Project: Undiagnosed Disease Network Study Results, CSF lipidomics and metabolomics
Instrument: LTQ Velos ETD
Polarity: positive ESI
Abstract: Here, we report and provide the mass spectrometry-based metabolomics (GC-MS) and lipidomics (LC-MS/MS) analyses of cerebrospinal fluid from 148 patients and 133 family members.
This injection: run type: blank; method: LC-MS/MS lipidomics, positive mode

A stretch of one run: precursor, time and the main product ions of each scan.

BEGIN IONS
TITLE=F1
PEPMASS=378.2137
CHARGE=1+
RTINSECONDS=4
99.044 999
97.065 996
115.076 800
141.091 554
114.965 515
111.872 500
360.228 485
277.800 479
END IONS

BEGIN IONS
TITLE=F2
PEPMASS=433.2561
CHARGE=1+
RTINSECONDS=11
416.258 999
415.132 939
321.030 517
373.112 439
323.018 342
375.185 242
398.220 224
345.148 223
313.110 205
275.145 196
140.987 194
289.165 189
359.221 174
303.231 138
157.095 129
331.219 129
318.972 128
335.123 125
END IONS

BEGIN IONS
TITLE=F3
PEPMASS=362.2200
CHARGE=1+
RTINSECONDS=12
345.180 999
344.319 234
327.196 148
302.191 131
99.102 131
157.027 107
113.089 81
101.091 69
97.088 65
303.151 64
285.043 63
299.208 60
277.027 59
346.052 48
316.296 46
317.223 44
305.009 44
271.253 43
END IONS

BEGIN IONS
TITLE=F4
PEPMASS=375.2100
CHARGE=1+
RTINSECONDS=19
357.263 999
358.244 682
319.109 300
315.132 240
317.126 206
339.328 131
287.222 130
270.824 118
255.173 117
273.130 115
298.240 96
347.081 95
227.243 87
301.151 85
191.114 80
333.167 73
322.710 72
340.271 70
END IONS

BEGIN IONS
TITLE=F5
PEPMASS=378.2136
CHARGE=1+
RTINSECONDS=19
99.044 999
123.081 557
97.065 483
115.075 468
360.115 455
111.080 408
179.878 362
347.247 349
371.384 348
370.335 346
232.272 341
143.893 330
280.243 318
171.993 292
179.834 288
95.933 288
179.113 287
END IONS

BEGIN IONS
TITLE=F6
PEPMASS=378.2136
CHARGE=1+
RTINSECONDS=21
361.163 999
360.217 768
99.079 447
343.158 361
123.122 356
113.142 316
318.179 311
97.053 305
157.107 288
248.041 266
111.101 222
320.189 195
293.064 193
297.099 174
342.331 172
250.228 166
101.063 151
115.023 136
END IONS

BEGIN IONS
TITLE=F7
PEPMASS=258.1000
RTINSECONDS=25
241.132 999
240.206 209
223.056 84
213.123 58
152.114 28
230.239 23
186.043 21
END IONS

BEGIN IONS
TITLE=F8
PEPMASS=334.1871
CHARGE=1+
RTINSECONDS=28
317.121 999
171.099 526
97.086 512
101.107 417
169.087 405
316.067 381
113.149 360
115.034 353
299.140 285
157.118 207
111.050 201
131.125 198
167.110 183
99.111 183
149.157 164
123.096 159
257.205 158
155.145 138
END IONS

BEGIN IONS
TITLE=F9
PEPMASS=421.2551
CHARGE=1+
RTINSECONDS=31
403.210 999
361.145 500
404.321 361
363.165 306
377.405 217
385.216 203
375.250 157
362.084 147
386.203 139
123.024 96
301.153 87
333.359 87
309.243 79
323.206 74
343.208 70
367.340 68
359.247 66
402.062 62
END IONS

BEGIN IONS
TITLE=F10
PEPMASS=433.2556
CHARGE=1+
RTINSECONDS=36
416.256 999
415.200 920
320.839 519
373.137 336
322.936 254
275.115 221
398.130 220
375.164 193
359.066 181
389.279 166
301.014 158
319.004 152
335.061 135
289.224 125
371.268 123
127.130 119
141.133 119
272.997 118
END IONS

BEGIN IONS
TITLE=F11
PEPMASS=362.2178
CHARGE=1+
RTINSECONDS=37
345.124 999
344.277 259
327.107 163
99.110 145
157.066 137
302.263 128
113.111 77
285.143 67
97.107 59
195.061 51
232.169 46
303.111 42
123.001 40
317.192 40
169.105 34
319.173 34
138.994 34
299.250 31
END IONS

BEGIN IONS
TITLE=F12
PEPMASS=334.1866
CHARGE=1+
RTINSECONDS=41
317.120 999
101.035 355
171.168 279
316.350 263
149.093 255
113.101 254
109.106 233
115.091 213
156.996 203
169.207 183
299.165 169
167.109 162
141.118 135
123.143 128
111.116 128
131.164 125
267.239 103
257.070 92
END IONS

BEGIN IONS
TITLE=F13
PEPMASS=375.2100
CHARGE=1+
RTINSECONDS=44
357.195 999
358.187 577
315.124 393
319.125 249
339.197 249
331.107 199
291.035 175
287.093 138
169.103 125
317.100 118
263.063 112
271.093 111
249.100 110
303.207 103
183.060 96
207.129 91
257.132 90
307.043 79
END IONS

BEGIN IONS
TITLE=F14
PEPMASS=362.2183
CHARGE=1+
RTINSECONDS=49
345.110 999
344.093 246
327.239 237
97.000 127
98.993 120
113.112 98
115.131 85
285.284 84
302.908 78
123.047 74
299.134 68
101.107 65
157.179 62
276.850 58
139.042 50
181.203 50
131.145 47
151.186 45
END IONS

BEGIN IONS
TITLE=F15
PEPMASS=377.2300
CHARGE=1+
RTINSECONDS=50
359.192 999
317.006 365
360.232 311
342.216 145
319.197 135
331.257 132
289.174 121
335.256 120
277.248 115
333.101 111
263.139 108
341.184 84
273.057 67
349.331 65
315.204 58
266.180 55
285.247 54
317.972 54
END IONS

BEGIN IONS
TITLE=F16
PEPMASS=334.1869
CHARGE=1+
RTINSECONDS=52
317.133 999
101.031 301
97.107 300
171.056 294
316.258 285
149.061 243
169.020 235
299.207 228
113.130 208
115.089 176
99.064 174
111.058 169
167.142 168
157.076 168
257.175 107
141.115 100
123.158 92
204.129 82
END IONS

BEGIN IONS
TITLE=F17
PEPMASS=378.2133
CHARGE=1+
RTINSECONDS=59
361.151 999
360.181 893
343.152 479
99.044 286
111.075 283
315.140 253
97.130 245
123.116 192
157.067 180
113.085 180
248.067 161
318.214 140
154.994 129
101.133 126
287.203 116
137.097 114
335.156 111
337.169 109
END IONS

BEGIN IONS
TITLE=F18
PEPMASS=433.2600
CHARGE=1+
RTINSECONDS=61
415.121 999
416.152 736
320.881 378
375.130 292
372.938 256
323.017 188
397.250 170
141.062 156
345.121 154
371.189 145
389.141 144
313.246 142
289.092 141
210.951 113
318.888 112
275.256 96
334.988 95
351.089 83
END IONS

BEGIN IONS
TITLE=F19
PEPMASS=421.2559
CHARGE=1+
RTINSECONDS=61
333.167 999
403.252 908
333.238 865
188.046 825
215.753 794
361.195 785
264.206 782
417.344 760
333.205 736
165.091 701
96.888 675
183.778 673
220.271 578
END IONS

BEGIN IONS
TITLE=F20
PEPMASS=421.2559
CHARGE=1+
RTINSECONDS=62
403.160 999
361.130 340
363.003 236
404.169 190
377.130 155
385.240 126
323.155 97
375.233 97
291.149 93
379.099 92
307.154 91
333.191 90
376.276 88
321.277 76
339.162 76
386.163 69
303.133 66
235.039 64
END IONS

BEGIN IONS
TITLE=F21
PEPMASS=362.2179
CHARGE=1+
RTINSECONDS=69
345.195 999
344.125 303
99.131 129
327.145 119
302.202 93
303.208 91
157.121 84
123.163 72
113.075 65
169.159 53
111.129 50
285.261 43
299.187 41
101.118 41
319.236 38
109.133 34
275.139 34
316.929 33
END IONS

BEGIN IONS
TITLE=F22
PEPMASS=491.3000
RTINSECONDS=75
473.134 999
474.232 570
433.238 266
431.347 249
435.134 243
445.297 183
361.192 178
403.249 176
407.077 165
454.975 144
416.867 143
447.253 140
456.276 127
371.144 120
415.222 99
341.273 99
318.265 95
429.189 94
END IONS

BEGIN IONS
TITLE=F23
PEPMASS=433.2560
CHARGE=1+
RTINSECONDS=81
415.244 999
416.294 796
320.948 410
322.995 388
373.039 342
275.183 305
389.183 259
345.182 241
359.150 230
387.340 183
375.122 172
313.302 153
397.102 150
391.193 108
141.136 107
328.962 98
211.159 96
374.037 94
END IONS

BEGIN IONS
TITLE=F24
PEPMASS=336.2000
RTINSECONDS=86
318.148 999
319.188 893
301.125 296
123.112 239
115.107 217
169.097 187
97.015 155
251.162 152
101.045 148
276.223 142
131.137 133
99.094 128
277.169 126
179.126 120
300.294 113
274.228 107
141.082 96
173.077 88
END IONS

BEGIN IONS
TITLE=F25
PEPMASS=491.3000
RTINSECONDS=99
371.167 999
368.023 699
255.116 669
137.058 610
136.124 565
247.154 533
376.031 494
452.130 487
206.236 481
183.199 480
164.922 461
123.115 435
434.842 429
111.136 418
103.871 388
END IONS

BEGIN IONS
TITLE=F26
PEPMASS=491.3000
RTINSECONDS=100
473.238 999
433.128 640
474.251 632
431.167 284
403.197 229
393.166 202
371.014 167
435.196 162
406.947 161
429.361 159
337.221 144
361.268 143
432.185 138
341.163 133
405.967 128
456.405 127
427.891 127
447.390 115
END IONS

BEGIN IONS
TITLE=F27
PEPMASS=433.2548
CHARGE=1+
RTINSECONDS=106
415.092 999
416.211 852
373.076 409
320.991 346
375.215 287
345.144 268
289.134 221
389.194 220
322.947 209
275.188 201
303.107 162
226.989 160
313.114 159
397.170 150
210.968 141
398.172 135
348.193 124
141.147 107
END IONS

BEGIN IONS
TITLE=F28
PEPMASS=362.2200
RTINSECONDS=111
345.133 999
344.229 271
327.141 183
97.093 147
99.117 142
157.105 104
303.334 100
232.225 82
113.105 72
302.193 67
317.322 62
137.124 58
275.228 51
115.099 50
305.167 49
276.985 47
319.168 44
285.130 43
END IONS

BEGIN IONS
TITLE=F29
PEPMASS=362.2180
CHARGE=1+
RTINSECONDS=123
345.173 999
344.266 177
327.134 173
99.037 155
319.160 88
112.986 87
157.167 86
111.097 73
299.209 64
285.088 60
232.151 56
302.214 52
317.154 40
123.125 39
281.294 38
275.181 36
287.279 34
181.038 32
END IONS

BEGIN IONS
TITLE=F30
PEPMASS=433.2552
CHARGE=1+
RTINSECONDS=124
415.150 999
416.228 816
373.031 433
321.013 342
375.147 253
322.897 251
345.186 186
371.170 154
313.141 149
289.188 134
275.243 131
389.164 128
398.277 126
387.375 119
374.175 98
329.197 96
392.100 82
359.117 80
END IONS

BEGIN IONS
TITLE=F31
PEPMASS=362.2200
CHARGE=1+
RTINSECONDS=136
345.129 999
344.133 269
327.136 170
299.224 115
98.970 105
317.139 100
157.112 99
113.058 95
111.092 76
302.144 70
232.205 67
123.115 50
285.112 50
243.229 44
171.186 42
181.187 32
211.018 31
319.030 29
END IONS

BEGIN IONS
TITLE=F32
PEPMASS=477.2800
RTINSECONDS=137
357.148 999
164.921 700
477.278 151
255.120 46
345.156 43
181.084 42
123.042 40
211.095 39
197.080 36
139.074 32
142.939 31
271.106 30
133.086 29
269.138 27
294.187 26
353.145 25
97.064 24
185.235 24
END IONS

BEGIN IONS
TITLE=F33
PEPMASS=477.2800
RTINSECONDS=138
459.206 999
460.201 876
357.147 661
378.863 220
165.031 169
403.290 138
442.210 135
419.412 135
417.105 128
255.050 114
441.309 110
389.293 93
431.370 89
433.231 85
358.238 74
377.341 71
414.316 66
418.794 65
END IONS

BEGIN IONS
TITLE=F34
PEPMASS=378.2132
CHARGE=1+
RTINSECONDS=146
360.282 999
361.221 553
99.054 371
115.067 358
248.171 256
343.239 251
113.137 243
157.134 213
111.020 206
123.092 194
101.105 188
141.106 170
337.139 154
342.075 121
227.132 116
155.191 114
95.048 109
318.392 103
END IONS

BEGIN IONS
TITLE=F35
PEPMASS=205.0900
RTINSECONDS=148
187.218 999
149.062 335
177.199 267
163.137 220
147.096 213
135.173 169
145.138 130
109.132 117
121.111 88
188.240 83
159.031 72
95.120 52
163.951 52
119.151 47
131.033 46
105.126 28
137.075 24
END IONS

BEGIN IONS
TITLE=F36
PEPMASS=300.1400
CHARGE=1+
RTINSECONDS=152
283.157 999
282.116 528
218.933 107
254.113 86
239.114 86
264.100 67
241.175 64
195.157 60
265.248 59
226.181 52
165.217 50
239.965 50
225.125 48
200.185 47
123.143 44
114.956 43
268.151 42
262.897 37
END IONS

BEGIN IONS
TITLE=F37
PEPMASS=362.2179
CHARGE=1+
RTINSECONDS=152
204.940 999
99.044 552
280.899 504
128.954 471
164.921 443
97.065 366
113.059 336
115.076 290
104.992 256
254.946 235
101.060 220
123.080 183
157.085 174
277.070 164
344.183 143
260.742 142
144.927 138
111.081 137
END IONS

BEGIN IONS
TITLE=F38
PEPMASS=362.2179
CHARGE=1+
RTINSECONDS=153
345.176 999
344.115 245
327.160 150
157.062 123
99.087 115
301.980 99
123.079 94
302.953 89
113.096 86
280.957 81
277.077 80
319.181 76
97.071 51
326.365 48
274.954 45
115.130 41
330.220 39
305.058 32
END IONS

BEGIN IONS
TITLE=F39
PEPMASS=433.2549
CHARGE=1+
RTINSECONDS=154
415.186 999
416.321 981
351.046 444
320.997 370
375.250 367
373.284 314
322.956 293
318.934 287
389.119 200
211.041 184
401.302 181
387.320 165
424.397 140
333.083 133
268.963 126
398.225 119
275.043 111
289.215 107
END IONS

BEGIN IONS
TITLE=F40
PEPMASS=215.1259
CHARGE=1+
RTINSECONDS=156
197.141 999
169.055 430
183.100 352
179.125 349
155.026 312
173.031 227
187.234 185
97.130 147
182.143 123
127.126 100
95.099 93
171.052 86
143.162 54
198.114 47
159.172 41
END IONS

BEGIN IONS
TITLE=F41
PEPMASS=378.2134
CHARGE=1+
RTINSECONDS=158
128.954 999
234.919 201
292.875 128
266.900 93
97.065 89
143.146 87
291.207 80
114.061 76
108.062 72
92.107 72
202.936 67
END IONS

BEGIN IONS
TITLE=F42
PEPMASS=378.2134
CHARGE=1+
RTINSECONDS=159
361.203 999
360.300 739
292.979 628
334.209 370
248.161 311
296.132 275
297.141 275
343.240 267
318.211 250
321.243 211
369.922 203
157.154 182
320.146 180
319.105 171
315.321 164
101.115 149
123.053 133
291.272 126
END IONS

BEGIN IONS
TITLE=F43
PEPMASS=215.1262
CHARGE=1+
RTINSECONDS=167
197.075 999
179.224 338
169.186 264
173.108 192
97.130 171
155.127 134
101.012 124
187.157 108
129.134 87
171.089 85
154.107 78
159.009 71
121.053 68
187.776 55
198.176 51
178.150 45
150.021 43
183.138 39
END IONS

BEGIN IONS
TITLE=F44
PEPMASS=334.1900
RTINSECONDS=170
317.117 999
101.062 377
316.202 327
167.073 280
115.138 256
171.034 254
109.054 210
299.184 207
157.176 201
169.164 189
149.099 149
141.040 115
183.176 115
247.296 108
123.140 98
155.151 89
153.133 86
187.128 86
END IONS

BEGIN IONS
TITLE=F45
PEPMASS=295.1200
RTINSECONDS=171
277.146 999
237.077 158
235.116 144
207.139 140
123.102 116
181.143 108
249.209 108
267.228 83
259.225 77
251.134 68
221.205 65
191.087 63
278.073 51
263.224 51
149.178 50
165.169 47
231.191 45
137.121 45
END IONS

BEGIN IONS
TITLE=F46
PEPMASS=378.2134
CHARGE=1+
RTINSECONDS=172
128.955 999
99.044 920
123.081 790
97.065 651
115.075 631
142.099 576
111.081 537
296.958 493
141.091 467
245.842 441
286.060 417
120.954 409
240.781 407
352.010 386
204.943 384
137.097 374
158.124 345
END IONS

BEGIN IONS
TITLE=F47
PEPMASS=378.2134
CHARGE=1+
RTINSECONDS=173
361.061 999
360.136 798
292.887 327
123.158 273
97.107 260
248.188 259
157.180 247
318.302 235
343.188 189
297.002 170
113.116 164
342.287 154
115.130 142
315.220 140
101.126 113
121.058 105
319.186 100
337.382 100
END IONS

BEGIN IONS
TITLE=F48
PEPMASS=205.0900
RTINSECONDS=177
187.128 999
149.114 391
161.142 303
163.146 260
145.124 156
109.135 155
111.115 125
95.081 110
135.068 72
201.977 70
133.033 51
147.092 49
173.156 43
115.957 25
END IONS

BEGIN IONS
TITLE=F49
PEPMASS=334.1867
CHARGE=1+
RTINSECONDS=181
317.104 999
316.350 497
171.103 478
101.075 445
97.136 390
169.076 355
113.120 342
299.151 305
115.101 279
157.059 236
167.148 230
187.172 226
109.097 220
149.083 193
99.025 185
183.122 185
123.102 164
141.136 162
END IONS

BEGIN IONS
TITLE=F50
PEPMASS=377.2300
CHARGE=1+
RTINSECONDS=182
261.044 999
123.081 601
279.056 551
289.140 528
164.922 460
132.987 443
323.700 407
144.854 347
163.028 343
97.012 335
92.904 327
END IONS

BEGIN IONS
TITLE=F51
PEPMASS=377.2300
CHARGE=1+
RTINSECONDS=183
359.212 999
317.072 493
360.214 316
319.159 235
333.236 140
289.277 122
342.167 117
265.206 107
279.113 97
331.279 96
340.963 88
294.908 82
219.051 64
157.140 62
301.203 62
303.183 59
287.197 57
261.275 55
END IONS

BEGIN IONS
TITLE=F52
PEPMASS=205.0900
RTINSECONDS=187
187.213 999
163.116 940
177.020 497
149.081 353
147.172 350
135.093 183
161.146 147
133.129 102
188.181 94
109.143 76
202.251 64
203.167 45
110.976 38
164.166 25
END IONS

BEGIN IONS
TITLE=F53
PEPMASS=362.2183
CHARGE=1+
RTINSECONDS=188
345.128 999
344.300 284
327.173 172
113.050 125
99.111 108
285.235 104
303.090 98
302.134 91
97.057 88
299.181 83
123.068 78
157.117 70
318.201 70
305.193 46
109.106 45
260.976 45
277.080 44
101.090 43
END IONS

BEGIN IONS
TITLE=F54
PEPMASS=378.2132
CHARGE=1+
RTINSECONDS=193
99.044 999
115.075 638
141.092 484
123.081 455
142.099 409
327.365 374
342.664 367
254.309 346
254.767 309
158.127 292
177.006 280
END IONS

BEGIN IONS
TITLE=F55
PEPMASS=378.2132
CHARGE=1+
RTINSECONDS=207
361.238 999
360.273 856
318.183 234
113.090 217
343.207 210
115.071 170
248.257 140
319.225 138
99.124 135
157.064 135
101.113 128
123.141 124
141.128 117
97.130 102
315.073 102
137.097 91
165.109 84
334.187 81
END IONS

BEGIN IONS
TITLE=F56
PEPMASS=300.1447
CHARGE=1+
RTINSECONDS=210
300.146 999
283.116 190
282.067 74
254.280 20
237.011 16
240.149 13
258.267 10
183.861 9
219.051 8
241.060 8
109.132 6
153.059 6
242.115 5
168.067 5
END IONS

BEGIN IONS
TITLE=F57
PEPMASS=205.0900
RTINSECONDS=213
149.054 999
177.148 865
187.154 776
163.198 586
121.136 431
123.131 390
147.135 249
159.126 159
113.056 124
202.153 95
105.089 76
131.125 63
117.123 54
94.960 51
146.092 42
188.121 27
164.179 25
END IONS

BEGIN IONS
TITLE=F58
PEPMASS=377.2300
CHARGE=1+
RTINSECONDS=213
261.043 999
279.055 666
123.081 577
359.255 465
235.067 405
289.140 344
132.988 306
264.023 248
218.031 220
119.023 211
END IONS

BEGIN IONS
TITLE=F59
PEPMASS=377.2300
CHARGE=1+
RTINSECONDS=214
359.171 999
360.209 498
317.064 478
341.221 188
331.192 183
332.781 159
319.119 128
303.118 117
315.202 115
123.132 108
207.195 104
293.218 86
342.135 76
194.141 74
113.043 74
233.257 74
223.156 70
185.004 68
END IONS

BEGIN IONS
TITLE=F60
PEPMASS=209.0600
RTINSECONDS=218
209.060 999
167.107 12
163.112 12
182.191 11
149.096 11
191.107 11
139.123 11
100.112 10
151.076 9
113.060 8
135.081 7
191.143 7
135.117 5
124.112 5
END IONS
